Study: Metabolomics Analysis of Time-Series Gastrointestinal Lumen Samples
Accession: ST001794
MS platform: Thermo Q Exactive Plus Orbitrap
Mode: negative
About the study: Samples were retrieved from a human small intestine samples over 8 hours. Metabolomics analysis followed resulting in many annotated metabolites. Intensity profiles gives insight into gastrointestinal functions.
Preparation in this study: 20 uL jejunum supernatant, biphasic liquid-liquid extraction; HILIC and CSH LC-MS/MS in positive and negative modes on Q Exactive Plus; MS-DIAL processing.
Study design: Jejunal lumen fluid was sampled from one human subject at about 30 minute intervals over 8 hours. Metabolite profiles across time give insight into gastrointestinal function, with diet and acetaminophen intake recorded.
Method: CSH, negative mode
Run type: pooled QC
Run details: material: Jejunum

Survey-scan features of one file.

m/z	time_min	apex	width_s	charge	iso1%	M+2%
225.159	0.44	5.6e5	2	-	-	-
175.023	0.44	4.9e5	3	-	-	-
305.159	0.44	3.9e5	2	-	-	-
470.286	0.44	3.4e5	2	-	-	-
309.169	0.44	2.6e5	3	-	-	-
546.282	0.44	2.6e5	2	-	-	-
348.071	0.44	2.3e5	2	-	-	-
445.206	0.44	1.6e5	4	-	-	-
279.231	0.44	1.5e5	2	-	-	-
147.043	0.44	1.4e5	5	-	-	-
311.112	0.44	1.2e5	2	-	-	-
211.132	0.45	5.7e5	3	-	-	-
199.132	0.45	4.7e5	3	-	-	-
317.065	0.45	4.7e5	3	-	-	-
240.134	0.45	4.4e5	3	-	-	-
156.989	0.46	9.9e5	5	-	-	-
124.572	0.46	9.5e5	3	-	-	-
124.574	0.46	5.4e5	3	-	-	-
304.212	0.46	3.5e5	3	-	-	-
124.823	0.46	2.6e5	2	-	-	-
148.111	0.46	1.4e5	6	-	-	-
333.060	0.46	1.2e5	8	-	-	-
554.313	0.47	9.1e5	2	-	-	-
612.310	0.47	8.4e5	3	1	35	-
465.319	0.47	7.4e5	4	1	32	-
135.043	0.47	5.3e5	4	-	-	-
512.303	0.47	3.8e5	2	-	-	-
121.028	0.47	3.5e5	4	-	-	-
509.309	0.47	3.3e5	2	-	-	-
146.023	0.47	2.6e5	3	-	-	-
293.174	0.47	1.1e6	2	-	-	-
283.109	0.47	7.5e5	1	-	-	-
377.271	0.47	6.0e5	3	-	-	-
144.044	0.47	5.9e5	2	-	-	-
212.058	0.47	5.3e5	8	-	-	-
267.065	0.47	5.0e5	3	-	-	-
143.019	0.47	3.7e5	6	-	-	-
140.984	0.47	3.3e5	6	-	-	-
184.042	0.47	3.1e5	2	-	-	-
213.148	0.47	2.4e5	4	-	-	-
177.018	0.47	1.1e5	8	-	-	-
387.024	0.48	6.5e5	4	-	-	-
315.135	0.48	3.8e5	2	-	-	-
141.021	0.48	2.5e5	8	-	-	-
307.044	0.48	2.3e5	4	-	-	-
138.018	0.49	5.0e5	2	-	-	-
285.039	0.49	3.6e5	4	-	-	-
291.006	0.49	3.3e5	3	-	-	-
272.128	0.49	2.7e5	1	-	-	-
141.047	0.49	2.2e5	4	-	-	-
140.986	0.49	2.2e5	6	-	-	-
469.027	0.49	1.9e5	3	-	-	-
358.149	0.49	1.8e5	6	-	-	-
327.086	0.49	1.6e5	4	-	-	-
467.096	0.49	1.3e5	1	-	-	-
147.945	0.49	1.2e5	5	-	-	-
447.091	0.49	1.2e5	4	-	-	-
373.009	0.50	1.7e5	5	-	-	-
209.003	0.50	1.6e5	3	-	-	-
352.102	0.50	1.5e5	2	-	-	-
177.054	0.50	1.4e5	2	-	-	-
125.898	0.50	1.3e5	4	-	-	-
375.068	0.50	1.1e5	3	-	-	-
227.164	0.50	1.1e5	4	-	-	-
407.278	0.50	7.6e5	1	-	-	-
513.287	0.50	2.4e5	2	-	-	-
551.302	0.51	9.9e5	2	1	27	-
239.127	0.51	3.5e5	2	-	-	-
309.206	0.51	2.3e5	2	-	-	-
273.076	0.51	1.4e5	3	-	-	-
130.064	0.51	1.4e5	2	-	-	-
345.014	0.51	1.1e5	4	-	-	-
313.118	0.52	1.1e6	3	-	-	-
155.106	0.52	3.3e5	2	-	-	-
631.383	0.52	2.6e5	2	-	-	-
167.060	0.52	1.8e5	2	-	-	-
311.055	0.52	1.6e5	5	-	-	-
213.089	0.52	1.5e5	24	-	-	-
557.312	0.52	1.3e5	3	-	-	-
279.231	0.52	1.2e5	4	-	-	-
152.034	0.52	1.1e5	4	-	-	-
538.318	0.53	7.8e5	2	1	28	-
143.106	0.53	7.5e5	3	-	-	-
343.044	0.53	1.1e5	3	-	-	-
215.031	0.53	7.9e5	8	-	-	-
135.034	0.53	2.2e5	9	-	-	-
513.341	0.53	1.3e5	2	-	-	-
329.084	0.54	6.3e5	2	-	-	-
494.292	0.54	3.9e5	2	-	-	-
449.252	0.54	2.2e5	2	-	-	-
639.409	0.54	1.9e5	1	-	-	-
191.054	0.55	5.5e5	15	-	-	-
249.148	0.55	4.3e5	2	-	-	-
335.221	0.56	3.0e5	3	-	-	-
213.020	0.56	1.1e5	9	-	-	-
313.237	0.56	5.2e5	3	1	21	-
143.048	0.56	4.4e5	2	-	-	-
217.047	0.56	2.4e5	8	-	-	-
541.318	0.56	2.3e5	4	-	-	-
169.122	0.57	5.8e5	3	-	-	-
275.164	0.57	3.1e5	2	-	-	-
558.317	0.59	3.4e5	1	-	-	-
582.363	0.59	1.9e5	1	-	-	-
139.005	0.59	1.7e5	4	-	-	-
178.943	0.59	1.7e5	11	-	-	-
241.179	0.59	1.2e5	3	-	-	-
176.948	0.59	6.4e5	50	-	-	-
445.185	0.59	5.0e5	2	1	42	-
359.183	0.59	2.7e5	2	-	-	-
135.034	0.59	2.1e5	10	-	-	-
309.206	0.60	5.1e5	3	1	19	-
307.157	0.60	1.9e5	2	-	-	-
309.152	0.60	1.6e5	4	-	-	-
157.085	0.61	1.2e5	4	-	-	-
181.122	0.61	1.1e5	3	-	-	-
353.086	0.62	1.0e6	16	1	18	-
239.058	0.62	4.4e5	2	-	-	-
223.027	0.62	3.7e5	2	-	-	-
212.013	0.62	3.6e5	6	-	-	-
379.154	0.62	2.6e5	2	-	-	-
132.866	0.62	1.4e5	5	-	-	-
175.952	0.62	1.3e5	3	-	-	-
364.888	0.62	1.2e5	7	-	-	-
268.900	0.62	1.2e5	3	-	-	-
288.907	0.62	3.6e5	11	-	-	-
471.116	0.62	3.4e5	2	-	-	-
156.942	0.62	3.3e5	51	-	-	-
429.251	0.62	2.6e5	4	-	-	-
212.926	0.62	2.2e5	8	-	-	-
226.995	0.62	1.5e5	10	-	-	-
398.071	0.62	1.3e5	3	-	-	-
212.128	0.63	9.2e5	3	-	-	-
293.211	0.63	4.2e5	3	1	23	-
323.221	0.63	3.9e5	3	-	-	-
415.253	0.64	1.9e5	4	-	-	-
199.169	0.64	1.1e5	4	-	-	-
234.919	0.64	3.8e5	50	-	-	-
183.137	0.65	3.7e5	4	-	-	-
292.945	0.65	2.1e5	9	-	-	-
313.180	0.66	1.0e6	2	1	21	-
291.195	0.66	2.2e5	2	-	-	-
212.096	0.66	1.2e5	3	-	-	-
267.195	0.66	1.1e5	3	-	-	-
212.127	0.67	6.2e5	4	-	-	-
413.256	0.67	4.6e5	4	1	28	-
315.252	0.67	3.9e5	2	-	-	-
207.138	0.67	1.5e5	2	-	-	-
437.300	0.67	1.1e5	3	-	-	-
537.323	0.67	1.1e5	4	-	-	-
431.219	0.67	1.1e6	2	-	-	-
481.297	0.67	3.6e5	3	1	34	-
433.215	0.67	3.0e5	2	-	-	-
359.269	0.67	2.5e5	4	-	-	-
323.167	0.67	2.4e5	3	-	-	-
313.237	0.67	1.3e5	1	-	-	-
279.162	0.68	7.7e5	2	-	-	-
339.216	0.69	3.8e5	2	-	-	-
271.227	0.69	2.6e5	3	-	-	-
139.005	0.70	1.8e5	7	-	-	-
202.986	0.71	1.3e5	4	-	-	-
276.942	0.71	1.0e5	2	-	-	-
393.170	0.71	5.0e5	3	1	20	-
329.211	0.71	4.6e5	2	-	-	-
369.125	0.71	2.2e5	3	-	-	-
485.132	0.72	1.0e6	3	1	27	31
142.018	0.72	2.1e5	3	-	-	-
395.149	0.72	1.8e5	2	-	-	-
563.109	0.72	1.4e5	1	-	-	-
418.911	0.73	1.1e5	11	-	-	-
529.300	0.73	5.2e5	2	-	-	-
595.287	0.73	4.2e5	2	-	-	-
465.283	0.73	2.7e5	2	-	-	-
212.019	0.74	1.1e6	4	-	-	-
535.308	0.74	5.7e5	2	1	53	-
474.852	0.74	1.3e5	3	-	-	-
353.199	0.75	1.0e6	1	-	-	-
499.147	0.75	8.9e5	2	-	-	-
507.271	0.75	8.8e5	1	-	-	-
197.153	0.75	8.5e5	2	-	-	-
229.180	0.75	5.1e5	2	-	-	-
311.221	0.75	4.6e5	1	-	-	-
319.226	0.75	3.6e5	2	-	-	-
171.137	0.75	3.0e5	2	-	-	-
183.011	0.75	2.8e5	1	-	-	-
212.096	0.75	2.0e5	4	-	-	-
212.047	0.75	1.6e5	4	-	-	-
331.203	0.75	1.2e5	1	-	-	-
335.221	0.75	1.2e5	2	-	-	-
195.137	0.75	1.1e5	2	-	-	-
571.287	0.76	7.7e5	1	1	30	-
185.153	0.76	6.4e5	2	-	-	-
317.211	0.76	5.8e5	2	-	-	-
428.872	0.76	5.4e5	1	-	-	-
430.869	0.76	3.4e5	1	-	-	-
426.874	0.76	2.9e5	1	-	-	-
377.271	0.76	2.0e5	3	-	-	-
313.237	0.76	1.8e5	1	-	-	-
135.034	0.76	1.8e5	5	-	-	-
432.866	0.76	1.7e5	1	-	-	-
318.903	0.76	1.3e5	1	-	-	-
